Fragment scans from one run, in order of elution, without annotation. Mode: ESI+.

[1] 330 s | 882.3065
184.074 | 100
185.077 | 39
186.078 | 31
187.081 | 6
696.505 | 9
697.517 | 73
879.573 | 5
879.763 | 6
880.573 | 51

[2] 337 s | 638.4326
88.114 | 4
335.181 | 5
453.120 | 4
509.181 | 21
565.247 | 15
609.378 | 67
621.307 | 100
638.434 | 20

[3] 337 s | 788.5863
184.073 | 14
335.177 | 5
453.123 | 6
509.185 | 25
565.246 | 17
603.521 | 5
609.383 | 29
621.307 | 100
638.334 | 18
638.431 | 16
647.498 | 6
730.539 | 26
788.592 | 45

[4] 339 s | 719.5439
184.073 | 100
185.077 | 24
186.077 | 8
203.142 | 9
219.174 | 26
383.141 | 4
439.206 | 11
486.421 | 8
495.266 | 5
551.327 | 14
701.585 | 10

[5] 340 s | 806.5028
184.074 | 53
185.077 | 8
756.554 | 100

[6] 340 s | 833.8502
184.073 | 14
185.077 | 5
756.553 | 12
806.555 | 100
822.483 | 75

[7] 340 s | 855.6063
184.074 | 100
185.076 | 8
577.520 | 7
578.519 | 7
833.577 | 5

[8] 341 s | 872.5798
717.486 | 29
815.451 | 14
855.569 | 20
858.505 | 100
872.581 | 17

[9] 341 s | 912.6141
184.073 | 6
717.482 | 26
727.558 | 29
815.464 | 11
854.559 | 20
855.576 | 16
858.505 | 100
872.584 | 41

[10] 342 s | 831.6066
184.074 | 100
185.076 | 13
792.552 | 64
828.919 | 6

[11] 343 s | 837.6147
695.502 | 16
696.503 | 100
831.570 | 6

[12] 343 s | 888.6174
184.074 | 13
696.503 | 41
701.546 | 32
703.556 | 10
830.568 | 100
837.523 | 7
886.555 | 28
888.614 | 34

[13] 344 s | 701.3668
184.070 | 100

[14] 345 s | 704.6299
125.000 | 7
184.073 | 100
184.857 | 6
184.962 | 6
185.075 | 43
686.567 | 19
702.335 | 9

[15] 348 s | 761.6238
184.074 | 32
597.487 | 34
703.573 | 100
738.521 | 47

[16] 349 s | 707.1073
125.001 | 5
184.074 | 100
185.076 | 31
651.534 | 21
705.287 | 7

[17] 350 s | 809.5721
184.074 | 16
185.076 | 5
577.517 | 100
771.513 | 44
809.575 | 99

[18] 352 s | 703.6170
184.073 | 100
577.519 | 23
685.562 | 8
701.327 | 5

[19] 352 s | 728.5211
184.074 | 92
545.456 | 4
669.440 | 9
703.572 | 100
728.516 | 61

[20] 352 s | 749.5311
184.074 | 33
577.517 | 34
730.528 | 4
730.590 | 49
744.551 | 100
749.534 | 5

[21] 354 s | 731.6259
184.073 | 100
185.076 | 36
186.078 | 16
627.536 | 30
713.585 | 6
720.509 | 10
729.263 | 4

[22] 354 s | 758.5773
184.074 | 53
185.076 | 4
756.552 | 100

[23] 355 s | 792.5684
184.073 | 25
185.076 | 5
603.532 | 29
651.531 | 6
734.558 | 12
756.552 | 55
758.559 | 100

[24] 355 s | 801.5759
184.073 | 14
219.175 | 80
370.358 | 4
603.531 | 57
651.532 | 13
734.555 | 27
756.549 | 53
758.558 | 100
775.544 | 4
784.525 | 10
792.560 | 56

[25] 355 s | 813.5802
341.305 | 8
342.309 | 7
627.532 | 18
628.535 | 100
801.553 | 5

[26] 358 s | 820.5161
184.074 | 43
185.076 | 15
186.078 | 6
808.576 | 100

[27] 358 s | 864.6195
184.074 | 13
806.566 | 100
864.620 | 29

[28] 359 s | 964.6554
184.074 | 17
806.568 | 100
864.620 | 8
906.598 | 11

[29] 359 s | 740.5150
369.350 | 100
599.498 | 48
603.532 | 71
625.521 | 4
740.518 | 51

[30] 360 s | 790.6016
184.073 | 18
339.289 | 10
369.350 | 6
605.536 | 8
623.503 | 95
649.514 | 9
732.551 | 53
754.541 | 7
764.537 | 100

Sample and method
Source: Mus musculus
Sample: method: QTOF positive mode; genotype: ABCA1/ABCG1 double knockout, RPE specific (Tyrosinase Cre); material: retinal tissue; time: 1 year old; sex: male
Data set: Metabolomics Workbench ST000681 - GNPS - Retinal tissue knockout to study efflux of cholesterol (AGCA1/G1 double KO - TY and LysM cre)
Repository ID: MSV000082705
